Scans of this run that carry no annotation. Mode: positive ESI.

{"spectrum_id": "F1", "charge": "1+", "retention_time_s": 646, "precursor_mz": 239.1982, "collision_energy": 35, "mz_array": [239.1991, 198.0000, 113.0600, 67.0546], "intensity_array": [100, 7, 9, 7]}

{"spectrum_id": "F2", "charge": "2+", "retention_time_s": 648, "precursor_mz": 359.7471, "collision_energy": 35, "mz_array": [661.4319, 644.4246, 643.4214, 523.4764, 477.2677, 476.2644, 451.2327, 433.2213, 423.2019, 420.2368, 405.1915, 385.1850, 367.1754, 349.1645, 238.0337, 213.0019, 200.0179, 194.9913, 182.0071, 156.9756, 138.9647, 109.1017, 95.0861, 85.1016, 81.0704, 71.0860, 67.0546, 57.0703], "intensity_array": [20, 34, 65, 17, 16, 52, 33, 15, 34, 17, 18, 21, 22, 19, 33, 29, 44, 48, 100, 53, 16, 18, 38, 17, 19, 32, 13, 34]}

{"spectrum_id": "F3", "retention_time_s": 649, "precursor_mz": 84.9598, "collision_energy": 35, "mz_array": [79.9051, 79.0382, 66.8390, 61.2309, 50.9744], "intensity_array": [91, 89, 84, 82, 100]}

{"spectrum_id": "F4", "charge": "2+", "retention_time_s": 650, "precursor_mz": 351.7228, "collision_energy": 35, "mz_array": [660.4022, 659.3990, 652.1315, 577.2838, 463.2161, 450.2032, 449.1996, 432.1927, 431.1885, 421.1683, 393.1736, 375.1620, 228.9793, 210.9689, 197.9848, 192.9585, 179.9740, 172.9531, 168.9579, 154.9424, 136.9318, 74.0968], "intensity_array": [12, 35, 5, 4, 10, 21, 100, 6, 23, 12, 5, 11, 15, 38, 8, 17, 4, 18, 6, 49, 53, 7]}

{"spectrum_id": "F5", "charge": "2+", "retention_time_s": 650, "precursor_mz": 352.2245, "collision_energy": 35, "mz_array": [660.4046, 659.3985, 463.2161, 450.2032, 449.1997, 431.1877, 421.1681, 403.1577, 393.1721, 375.1644, 313.2064, 295.1941, 228.9797, 224.9847, 210.9688, 197.9852, 192.9584, 190.9641, 172.9529, 168.9583, 154.9424, 136.9318, 74.0969], "intensity_array": [11, 41, 6, 23, 100, 28, 12, 4, 6, 4, 4, 5, 15, 5, 38, 7, 20, 5, 18, 6, 44, 58, 5]}

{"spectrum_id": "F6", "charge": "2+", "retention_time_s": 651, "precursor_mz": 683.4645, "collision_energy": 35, "mz_array": [843.4606, 800.4174, 795.3933, 585.1940, 572.2094, 557.1614, 554.2003, 544.1779, 529.1664, 524.4783, 523.4747, 501.1362, 449.1989, 346.9619, 308.9462, 290.9352, 173.5486, 109.1016, 95.0861, 85.1016, 81.0704, 71.0860, 69.0701], "intensity_array": [12, 6, 4, 4, 21, 5, 6, 12, 13, 23, 100, 10, 12, 4, 9, 17, 4, 5, 13, 7, 8, 9, 4]}

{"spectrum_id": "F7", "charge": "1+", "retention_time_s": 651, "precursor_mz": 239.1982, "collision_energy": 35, "mz_array": [239.1993, 163.0837, 159.9375, 95.0860, 88.9857], "intensity_array": [100, 9, 8, 10, 10]}

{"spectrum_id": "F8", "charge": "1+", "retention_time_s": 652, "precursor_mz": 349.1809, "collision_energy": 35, "mz_array": [349.1822, 339.7291, 292.9025, 228.8100, 218.8921, 205.1799, 176.9851, 150.0432, 137.8306, 90.0860, 89.0836, 85.9591, 81.0176, 51.9622], "intensity_array": [100, 56, 42, 45, 47, 50, 77, 46, 53, 40, 46, 45, 41, 42]}

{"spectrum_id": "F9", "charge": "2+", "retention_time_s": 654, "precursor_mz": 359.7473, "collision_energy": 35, "mz_array": [661.4306, 644.4238, 643.4205, 523.4739, 477.2657, 476.2652, 451.2328, 423.2006, 420.2386, 405.1913, 385.1848, 367.1745, 349.1641, 327.1997, 238.0337, 220.0228, 213.0021, 200.0178, 194.9912, 182.0071, 173.5473, 156.9756, 95.0861, 85.1015, 81.0703, 71.0860, 69.0701, 57.0703], "intensity_array": [19, 36, 70, 20, 16, 49, 32, 28, 15, 23, 20, 24, 19, 15, 32, 15, 30, 41, 43, 100, 19, 69, 42, 23, 23, 31, 17, 41]}

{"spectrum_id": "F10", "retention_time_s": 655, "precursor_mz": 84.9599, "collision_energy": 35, "mz_array": [76.9562, 73.2554, 64.3138, 52.4838, 50.5664, 50.1026], "intensity_array": [87, 87, 88, 88, 86, 100]}

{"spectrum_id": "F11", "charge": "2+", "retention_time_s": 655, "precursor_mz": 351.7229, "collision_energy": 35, "mz_array": [660.4033, 659.3972, 551.8263, 450.2024, 449.1995, 432.1932, 431.1892, 421.1693, 375.1621, 374.8343, 324.1548, 294.1675, 282.9082, 228.9796, 210.9690, 197.9851, 192.9579, 172.9529, 171.7397, 154.9424, 141.5641, 136.9316, 125.7065, 95.0860, 81.4220, 74.0967, 69.6545, 67.0870], "intensity_array": [14, 39, 6, 20, 100, 7, 21, 8, 7, 6, 6, 7, 6, 16, 28, 9, 19, 21, 6, 47, 6, 45, 6, 6, 6, 7, 6, 6]}

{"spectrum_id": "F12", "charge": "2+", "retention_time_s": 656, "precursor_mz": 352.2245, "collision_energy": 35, "mz_array": [660.4041, 659.3987, 612.8249, 467.2080, 450.2054, 449.2318, 449.1994, 431.1901, 421.1675, 375.1631, 265.5617, 261.7991, 259.4895, 228.9793, 210.9686, 197.9844, 192.9583, 172.9530, 154.9425, 151.7385, 136.9318, 126.2449, 120.2723, 109.7496, 107.3722, 95.0906, 94.9729, 74.0967], "intensity_array": [12, 18, 6, 8, 16, 10, 100, 31, 16, 7, 7, 6, 6, 8, 31, 9, 18, 17, 50, 7, 50, 6, 6, 6, 6, 7, 7, 8]}

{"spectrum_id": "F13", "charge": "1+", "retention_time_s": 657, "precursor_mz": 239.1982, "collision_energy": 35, "mz_array": [239.1991, 185.1674, 131.9401, 116.9605, 116.9337, 111.0875, 103.0096, 81.0700, 57.0702], "intensity_array": [100, 9, 8, 8, 8, 8, 8, 8, 16]}

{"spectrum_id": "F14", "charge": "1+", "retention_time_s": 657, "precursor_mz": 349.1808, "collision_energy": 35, "mz_array": [349.1830, 317.1436, 312.7610, 294.2542, 244.8962, 176.9853, 161.0737, 151.1711, 93.0012, 79.0499], "intensity_array": [100, 31, 28, 30, 34, 97, 31, 28, 30, 25]}

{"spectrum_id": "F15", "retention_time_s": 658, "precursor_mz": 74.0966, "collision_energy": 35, "mz_array": [74.0969, 67.0452, 54.4242], "intensity_array": [100, 3, 3]}

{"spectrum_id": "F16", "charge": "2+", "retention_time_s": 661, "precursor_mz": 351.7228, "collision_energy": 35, "mz_array": [659.3983, 599.3634, 489.6886, 450.2053, 449.2000, 431.1882, 411.5087, 210.9687, 197.9838, 192.9581, 172.9529, 162.4092, 154.9424, 136.9316, 133.1792, 129.7391, 95.0860, 92.0974, 86.0765, 79.4685, 77.1272, 74.0968, 70.5113, 64.8186, 57.2375, 55.2154, 54.4568], "intensity_array": [30, 15, 13, 21, 100, 28, 12, 34, 13, 24, 15, 11, 53, 54, 14, 12, 13, 12, 14, 11, 12, 17, 11, 12, 12, 11, 11]}

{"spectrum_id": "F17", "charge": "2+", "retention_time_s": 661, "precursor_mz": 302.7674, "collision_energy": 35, "mz_array": [587.5049, 491.4090, 475.3782, 466.3967, 465.3926, 464.4095, 446.3979, 418.3741, 417.3719, 409.3304, 377.3415, 353.2687, 302.7676, 266.7256, 266.2241, 217.1956, 177.1643, 149.1329, 140.1441, 133.1014, 123.1173, 121.1015, 107.0861, 85.1016, 81.0703, 69.0702, 58.0655, 57.0702], "intensity_array": [12, 16, 13, 27, 100, 17, 7, 6, 25, 17, 9, 6, 88, 8, 23, 8, 7, 6, 11, 6, 17, 8, 7, 8, 15, 16, 78, 10]}

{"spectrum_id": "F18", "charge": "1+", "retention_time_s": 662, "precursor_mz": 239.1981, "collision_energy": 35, "mz_array": [239.1991, 216.0526, 161.9838, 110.0437, 108.0578, 95.0856, 89.0602, 81.0703, 61.0869, 53.8986], "intensity_array": [100, 8, 7, 8, 8, 9, 10, 15, 8, 8]}

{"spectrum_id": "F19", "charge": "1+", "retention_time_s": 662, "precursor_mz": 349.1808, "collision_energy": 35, "mz_array": [349.1819, 326.9571, 272.7239, 176.9851, 158.9745, 137.0943, 111.9633, 106.0983, 81.1135, 54.9606], "intensity_array": [74, 34, 31, 100, 30, 26, 26, 32, 31, 27]}

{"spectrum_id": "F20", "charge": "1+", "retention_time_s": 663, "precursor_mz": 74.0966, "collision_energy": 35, "mz_array": [74.0969, 55.0545, 52.7797], "intensity_array": [100, 3, 3]}

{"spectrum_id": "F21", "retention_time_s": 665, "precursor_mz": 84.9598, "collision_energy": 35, "mz_array": [78.0223, 76.4436, 68.5443, 58.0205, 55.7858, 53.2426, 53.2024], "intensity_array": [100, 97, 90, 99, 91, 92, 83]}

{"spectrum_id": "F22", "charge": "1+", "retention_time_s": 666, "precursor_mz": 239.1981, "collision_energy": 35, "mz_array": [239.1992, 185.1120, 153.0560, 145.9503, 143.8613, 124.9371, 95.9688, 95.0862], "intensity_array": [100, 6, 6, 7, 7, 7, 7, 9]}

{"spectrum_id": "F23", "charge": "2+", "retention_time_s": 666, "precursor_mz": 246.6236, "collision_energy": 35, "mz_array": [449.2006, 189.0177, 166.1657, 136.9318, 124.4499, 109.1019, 107.4294, 107.0855, 71.0858, 62.5078, 62.0202, 58.4283, 52.4844], "intensity_array": [100, 70, 48, 79, 56, 56, 52, 53, 64, 60, 61, 55, 50]}

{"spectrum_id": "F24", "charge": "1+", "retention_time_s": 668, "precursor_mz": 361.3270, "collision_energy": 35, "mz_array": [361.3287, 281.2463, 269.9847, 213.9571, 195.9458, 157.9845, 58.9929, 58.9713, 57.0702], "intensity_array": [100, 5, 2, 3, 2, 2, 2, 1, 3]}

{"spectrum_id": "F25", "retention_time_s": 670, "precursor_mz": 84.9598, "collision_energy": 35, "mz_array": [58.7477], "intensity_array": [100]}

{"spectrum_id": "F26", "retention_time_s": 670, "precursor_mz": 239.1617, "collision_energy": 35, "mz_array": [239.1624, 173.0242, 157.0197, 150.0045, 149.9843, 149.9736, 149.9635, 107.0860, 89.1254, 67.0546, 64.9773, 56.0000, 52.0793], "intensity_array": [100, 17, 15, 18, 13, 17, 14, 21, 14, 20, 14, 12, 13]}

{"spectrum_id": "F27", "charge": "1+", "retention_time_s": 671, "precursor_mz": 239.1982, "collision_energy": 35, "mz_array": [239.1991, 148.1673, 134.0184, 129.0701, 124.8363, 114.0190, 81.0703, 57.0703], "intensity_array": [100, 10, 7, 8, 7, 8, 10, 7]}

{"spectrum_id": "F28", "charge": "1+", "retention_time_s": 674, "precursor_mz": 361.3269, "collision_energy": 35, "mz_array": [361.3298, 280.0857, 249.0095, 213.9567, 185.8684, 157.1201, 96.0330, 95.0860, 92.8941, 71.0860, 70.0307, 61.0285, 52.9865], "intensity_array": [100, 14, 15, 21, 14, 13, 14, 14, 14, 16, 12, 14, 13]}

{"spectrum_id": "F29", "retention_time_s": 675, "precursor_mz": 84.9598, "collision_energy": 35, "mz_array": [71.9057, 71.4797, 70.2894, 65.8808, 59.9497, 50.8170, 50.5306, 50.4422], "intensity_array": [76, 89, 75, 86, 78, 92, 76, 100]}

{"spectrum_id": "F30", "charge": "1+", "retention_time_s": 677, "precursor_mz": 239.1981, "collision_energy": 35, "mz_array": [239.1989, 225.0990, 81.0705, 78.9666, 67.0546, 61.0205, 51.9533], "intensity_array": [100, 7, 9, 6, 8, 8, 8]}

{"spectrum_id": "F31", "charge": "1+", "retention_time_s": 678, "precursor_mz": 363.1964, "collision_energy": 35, "mz_array": [363.1976, 327.8209, 324.1253, 100.9111, 98.9611], "intensity_array": [100, 40, 38, 33, 33]}

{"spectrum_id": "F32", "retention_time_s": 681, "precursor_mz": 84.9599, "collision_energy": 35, "mz_array": [81.5164, 67.3505, 52.1624, 50.4362, 50.2101], "intensity_array": [100, 87, 96, 84, 85]}

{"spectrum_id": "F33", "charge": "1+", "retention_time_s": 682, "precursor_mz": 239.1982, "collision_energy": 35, "mz_array": [239.1990, 89.0602, 69.0702, 58.9810], "intensity_array": [100, 9, 9, 8]}

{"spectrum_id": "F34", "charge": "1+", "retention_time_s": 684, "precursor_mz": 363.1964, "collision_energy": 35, "mz_array": [243.9967, 203.9637, 129.0858, 127.1388, 124.0792, 73.0657, 57.0703, 56.9808], "intensity_array": [63, 64, 50, 55, 66, 53, 100, 54]}

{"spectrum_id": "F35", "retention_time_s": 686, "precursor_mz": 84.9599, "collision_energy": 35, "mz_array": [80.6757, 73.7403, 68.3090, 62.6103, 56.9652, 54.9753, 54.5415, 53.3381, 50.5015], "intensity_array": [66, 63, 66, 61, 100, 60, 68, 68, 77]}

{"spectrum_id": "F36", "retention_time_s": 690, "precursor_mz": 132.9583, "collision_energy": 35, "mz_array": [123.0144, 119.0196, 105.0038, 101.0090, 91.0244, 86.9932, 73.0653, 68.9826], "intensity_array": [5, 49, 92, 14, 8, 100, 12, 62]}

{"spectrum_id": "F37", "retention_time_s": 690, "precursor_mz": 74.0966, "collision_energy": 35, "mz_array": [74.0969, 72.5057, 65.3668], "intensity_array": [100, 2, 2]}

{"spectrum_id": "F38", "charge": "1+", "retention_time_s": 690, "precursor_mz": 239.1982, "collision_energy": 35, "mz_array": [239.1991, 219.0630, 178.1566, 160.0929, 72.0956, 56.9960, 51.9190], "intensity_array": [100, 7, 7, 8, 7, 8, 7]}

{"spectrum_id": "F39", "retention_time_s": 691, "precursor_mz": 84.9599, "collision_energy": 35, "mz_array": [71.7087, 68.3623, 65.3686, 63.5476, 60.9711, 60.3511, 56.9650], "intensity_array": [69, 66, 69, 62, 61, 60, 100]}

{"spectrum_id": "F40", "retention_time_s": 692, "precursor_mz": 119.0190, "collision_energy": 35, "mz_array": [112.3006, 87.0808, 78.4084, 76.2825, 69.0701, 66.8102, 61.3092], "intensity_array": [62, 100, 51, 52, 75, 61, 51]}

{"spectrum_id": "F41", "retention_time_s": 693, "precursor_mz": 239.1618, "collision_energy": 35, "mz_array": [239.1630, 208.8701, 152.9537, 140.1092, 117.0332, 104.1425, 81.0704], "intensity_array": [100, 8, 8, 8, 8, 10, 16]}

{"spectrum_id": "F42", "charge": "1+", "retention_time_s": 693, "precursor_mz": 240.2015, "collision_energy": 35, "mz_array": [240.2027, 133.0268, 104.0920, 57.0252], "intensity_array": [100, 40, 41, 36]}

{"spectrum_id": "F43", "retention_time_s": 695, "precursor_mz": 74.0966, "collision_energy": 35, "mz_array": [74.0969, 56.6016, 55.0545, 52.4785], "intensity_array": [100, 2, 3, 3]}

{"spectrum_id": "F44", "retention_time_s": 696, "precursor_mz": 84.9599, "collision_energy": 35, "mz_array": [67.1604, 62.5561, 58.0887, 56.2223, 53.6182], "intensity_array": [77, 83, 83, 89, 100]}

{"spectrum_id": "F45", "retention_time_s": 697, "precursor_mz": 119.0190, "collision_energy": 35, "mz_array": [101.9252, 87.0809, 80.9598, 72.0812, 56.8933], "intensity_array": [58, 100, 62, 99, 61]}

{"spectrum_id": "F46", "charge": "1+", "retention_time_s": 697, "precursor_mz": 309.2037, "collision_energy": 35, "mz_array": [309.2050, 295.2126, 134.9428, 84.9601, 83.0779, 68.9550, 62.9407], "intensity_array": [100, 6, 5, 9, 5, 4, 5]}

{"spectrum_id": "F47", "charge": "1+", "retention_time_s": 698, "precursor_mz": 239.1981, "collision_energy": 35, "mz_array": [239.1992, 167.1245, 122.0857, 84.9601, 70.0292, 59.0249, 57.0702], "intensity_array": [100, 6, 5, 6, 5, 6, 7]}

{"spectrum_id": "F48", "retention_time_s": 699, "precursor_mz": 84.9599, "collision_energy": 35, "mz_array": [66.9926, 66.1530, 65.4890, 62.5434, 56.9651, 55.3010, 55.1241], "intensity_array": [48, 43, 46, 38, 100, 47, 41]}

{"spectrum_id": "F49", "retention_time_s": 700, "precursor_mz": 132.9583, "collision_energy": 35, "mz_array": [123.0144, 119.0196, 105.0039, 101.0089, 91.0245, 86.9932, 73.0653, 68.9826], "intensity_array": [6, 50, 91, 16, 7, 100, 14, 62]}

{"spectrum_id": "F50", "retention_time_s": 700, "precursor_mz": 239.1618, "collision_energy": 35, "mz_array": [239.1629, 96.9589, 92.0427, 84.9600, 81.9436], "intensity_array": [100, 12, 10, 15, 8]}

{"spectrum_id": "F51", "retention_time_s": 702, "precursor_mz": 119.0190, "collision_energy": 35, "mz_array": [109.2951, 98.3336, 72.0447, 59.4378, 57.0948], "intensity_array": [84, 87, 100, 83, 92]}

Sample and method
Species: Vibrio cholerae
MS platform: Thermo Fusion Orbitrap
Genotype: wild type
Strain: N16961 background
Material: bacterial cells
Method: rp pos
Run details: sample source: Bacterial origin
Title: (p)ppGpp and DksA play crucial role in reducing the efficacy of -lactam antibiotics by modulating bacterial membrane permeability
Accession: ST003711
